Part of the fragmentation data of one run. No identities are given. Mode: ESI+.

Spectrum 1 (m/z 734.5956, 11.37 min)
151.110:12 162.114:14 184.073:16 205.086:12 207.101:14 236.149:19 239.096:18 279.086:30 428.348:24 446.350:19 447.354:15 505.266:15 561.335:17 621.364:22 622.373:13 623.380:15 673.466:14 674.500:19 675.459:12 731.510:26 732.580:12 734.594:100

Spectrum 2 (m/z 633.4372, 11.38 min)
146.115:5 255.074:5 337.122:4 340.107:7 355.121:5 391.174:5 393.182:6 409.183:6 410.181:4 466.252:3 521.309:30 522.315:13 523.326:27 524.326:6 579.386:3 630.448:4 630.588:3 630.876:5 631.305:4 631.377:4 631.507:5 633.432:100

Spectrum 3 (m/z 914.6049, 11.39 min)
378.185:6 418.189:18 420.214:5 433.231:6 551.274:5 579.260:7 590.249:5 591.263:7 603.237:5 607.256:7 635.321:5 636.313:7 637.320:7 639.276:8 794.545:8 802.492:5 854.572:17 855.577:12 856.594:14 857.591:9 911.647:7 914.596:100

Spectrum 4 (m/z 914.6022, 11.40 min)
315.179:6 360.177:11 378.188:10 400.173:8 401.178:7 418.186:20 419.193:6 436.199:7 562.289:7 563.261:8 565.247:7 604.289:7 636.321:9 639.281:11 683.461:8 794.558:8 854.569:17 855.602:11 856.570:11 911.634:7 912.638:8 914.596:100

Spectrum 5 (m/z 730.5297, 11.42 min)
207.101:27 215.068:9 217.084:28 233.079:27 235.097:36 251.091:13 261.075:20 279.086:100 297.098:22 353.158:17 449.215:15 505.270:16 561.339:45 562.339:21 617.401:21 618.398:19 621.360:49 622.375:13 673.464:60 674.470:28 728.501:28 730.522:97

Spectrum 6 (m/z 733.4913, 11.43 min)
189.090:4 205.086:3 207.103:7 233.081:4 235.099:7 251.092:5 261.077:7 279.087:25 297.097:8 449.213:3 561.341:11 562.340:4 617.402:3 618.395:3 621.360:11 622.372:3 673.466:15 674.471:7 675.489:3 730.523:8 731.530:5 733.488:100

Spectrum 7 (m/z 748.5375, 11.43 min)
182.083:8 183.063:8 184.077:7 228.089:9 246.094:7 394.218:11 442.284:8 506.341:8 554.394:7 576.387:26 577.388:9 636.406:7 637.418:7 688.507:29 689.519:20 709.381:74 710.384:35 711.380:32 712.381:10 745.542:7 746.519:8 748.532:100

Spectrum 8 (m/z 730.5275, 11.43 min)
189.088:22 207.102:35 217.082:13 233.080:28 235.099:19 249.113:13 251.091:19 261.081:38 279.086:100 297.098:32 353.163:13 561.338:70 562.345:15 617.398:15 618.401:19 621.365:27 622.373:15 673.463:75 674.469:30 675.473:13 728.515:24 730.527:86

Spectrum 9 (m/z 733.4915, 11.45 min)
189.090:3 207.100:5 217.085:5 233.081:5 235.096:4 239.092:3 251.094:5 261.077:4 269.101:3 279.087:21 280.090:3 297.098:6 561.338:10 562.342:3 618.399:3 619.403:3 621.360:6 673.465:18 674.472:7 730.523:8 731.526:5 733.487:100

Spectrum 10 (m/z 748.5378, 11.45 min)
150.090:4 182.077:4 184.072:4 200.093:4 228.089:5 363.182:4 423.190:4 446.322:5 554.404:6 576.386:11 636.413:8 688.512:19 689.518:11 693.347:6 709.380:61 710.383:25 711.376:18 712.380:10 745.185:4 745.549:5 746.526:7 748.532:100

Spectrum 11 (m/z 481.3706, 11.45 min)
263.197:10 264.206:5 342.672:9 479.214:5 479.296:10 481.370:100

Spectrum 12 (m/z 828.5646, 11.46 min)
146.979:9 288.159:16 328.151:11 334.164:8 335.164:12 346.175:10 374.161:9 389.208:10 483.136:10 551.264:8 656.417:13 712.484:13 741.151:9 761.516:13 768.536:17 769.539:10 770.552:10 771.539:10 825.482:10 825.556:9 826.586:16 828.557:100

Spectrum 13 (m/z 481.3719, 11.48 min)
215.076:3 263.197:5 313.174:3 393.201:2 479.252:3 481.370:100

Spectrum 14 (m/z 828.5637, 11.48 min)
203.066:10 260.163:11 282.143:12 310.139:8 313.181:11 334.165:31 335.168:9 374.160:10 392.173:8 544.285:8 551.264:10 553.387:29 656.412:15 658.434:10 714.469:8 716.436:9 719.462:13 768.544:24 769.550:11 770.559:19 826.551:8 828.560:100

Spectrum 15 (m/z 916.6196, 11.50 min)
314.181:9 321.139:11 332.187:7 360.181:9 418.187:12 519.295:6 562.288:11 563.276:9 580.261:6 590.253:7 591.258:19 592.266:10 604.291:15 605.287:8 636.318:14 637.324:10 854.565:6 856.587:13 869.557:8 882.591:7 914.609:76 916.614:100

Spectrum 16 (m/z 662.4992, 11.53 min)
205.166:5 206.044:7 210.141:6 313.182:4 384.334:5 420.307:6 421.313:6 438.242:8 439.249:7 449.292:7 530.396:6 550.376:25 551.386:6 553.391:21 554.396:13 555.383:10 556.388:8 558.412:5 593.372:5 659.481:7 660.463:4 662.496:100

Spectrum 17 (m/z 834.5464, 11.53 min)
184.073:24 231.100:12 233.116:10 234.112:11 249.112:15 260.160:14 270.145:14 277.111:26 295.118:50 296.121:13 334.162:26 352.175:11 553.393:12 658.425:11 770.549:19 771.557:16 773.516:11 774.528:11 830.574:67 831.578:100 832.581:61 834.541:41

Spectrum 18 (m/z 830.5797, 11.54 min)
184.074:10 231.099:7 249.116:6 260.170:7 277.109:8 288.156:10 295.120:22 302.179:4 306.175:7 316.155:5 334.165:21 374.159:5 656.413:5 658.432:6 710.540:5 717.443:4 768.534:12 770.552:17 771.557:11 773.520:6 828.561:45 830.575:100

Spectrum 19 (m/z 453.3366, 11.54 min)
187.037:46 188.040:5 318.677:7 451.212:7 453.335:100

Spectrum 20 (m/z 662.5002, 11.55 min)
130.160:14 249.188:8 308.193:6 309.167:8 337.163:14 420.307:23 420.356:7 421.304:9 450.287:11 550.373:30 551.365:9 553.391:9 554.394:14 555.390:11 577.909:8 659.043:8 659.468:17 659.519:12 662.494:100

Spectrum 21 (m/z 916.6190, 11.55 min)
314.175:10 321.133:17 342.169:9 360.181:15 378.194:19 523.229:10 531.240:9 579.254:17 580.258:11 591.262:13 592.262:10 604.292:12 621.281:19 636.316:27 637.327:14 639.283:33 657.356:9 856.592:20 859.554:12 913.593:39 914.608:61 916.616:100

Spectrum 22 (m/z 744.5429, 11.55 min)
122.097:12 184.075:13 194.998:8 207.132:8 290.136:6 306.136:7 460.252:6 461.279:6 518.277:8 521.281:6 573.403:6 575.365:10 630.395:13 632.414:20 633.420:16 657.497:7 687.482:6 709.388:7 741.601:8 742.454:8 742.522:60 744.539:100

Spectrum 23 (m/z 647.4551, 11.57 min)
190.124:1 213.077:1 286.145:1 304.151:1 349.127:2 365.190:1 367.140:1 405.191:2 406.189:1 423.198:6 424.204:1 425.212:1 461.253:1 479.259:2 535.325:23 536.328:7 537.336:2 591.384:1 592.395:1 645.485:1 647.452:100

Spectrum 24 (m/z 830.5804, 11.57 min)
184.075:3 260.165:3 270.149:4 272.166:3 288.160:4 295.117:8 306.170:6 316.156:4 317.158:3 334.167:8 335.170:3 352.176:5 601.366:3 658.431:6 659.429:3 710.528:3 718.452:3 768.538:6 770.552:12 771.556:7 828.560:24 830.576:100

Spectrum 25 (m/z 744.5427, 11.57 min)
122.095:7 205.087:8 207.134:6 223.103:5 251.092:26 252.099:7 269.101:8 270.100:5 288.122:6 308.147:7 317.177:6 463.227:7 518.277:5 586.448:5 630.394:19 632.408:17 635.391:6 666.519:5 684.509:5 687.474:6 742.523:76 744.538:100

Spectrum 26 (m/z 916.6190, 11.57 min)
303.125:18 321.137:17 360.179:13 552.278:14 562.271:12 563.268:16 591.261:24 592.259:16 604.297:29 621.271:28 622.277:36 636.321:18 638.282:13 639.280:43 640.283:12 647.456:23 648.458:17 855.581:13 912.630:27 913.584:37 914.603:57 916.614:100

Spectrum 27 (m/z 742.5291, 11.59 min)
205.088:29 207.102:5 207.141:4 233.083:10 251.092:54 269.102:11 306.134:5 308.151:9 311.251:4 317.169:8 463.230:9 520.289:6 521.294:5 575.354:12 630.396:16 631.399:7 632.411:19 633.417:9 635.377:11 636.381:5 687.479:17 742.523:100

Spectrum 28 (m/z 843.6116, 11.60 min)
146.096:7 146.983:8 193.133:7 217.106:6 312.129:8 323.157:13 323.266:6 497.333:5 519.276:6 519.421:5 601.419:5 649.473:15 671.454:5 731.490:13 761.612:9 762.617:5 783.587:19 784.590:20 841.573:9 843.608:100

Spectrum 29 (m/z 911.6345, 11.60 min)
358.168:21 360.175:29 387.221:22 389.213:21 433.226:21 477.320:22 562.284:25 563.269:25 590.260:19 591.256:39 592.257:23 604.293:22 605.288:23 621.271:40 636.324:27 637.319:25 639.279:30 742.518:19 749.518:36 856.607:33 909.568:23 911.634:100

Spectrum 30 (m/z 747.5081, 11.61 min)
205.086:13 223.096:6 233.081:10 251.092:60 252.095:5 269.103:12 308.151:3 311.261:7 317.173:3 463.230:6 495.294:27 496.296:7 575.356:11 576.359:4 635.375:6 636.381:3 687.481:11 688.488:7 689.491:2 744.536:10 745.542:9 747.502:100

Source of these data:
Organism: Cyanobacteria
Instrument: maXis
Preparation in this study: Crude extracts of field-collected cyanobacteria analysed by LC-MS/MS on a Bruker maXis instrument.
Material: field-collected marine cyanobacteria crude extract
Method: maXis LC-MS/MS
Title: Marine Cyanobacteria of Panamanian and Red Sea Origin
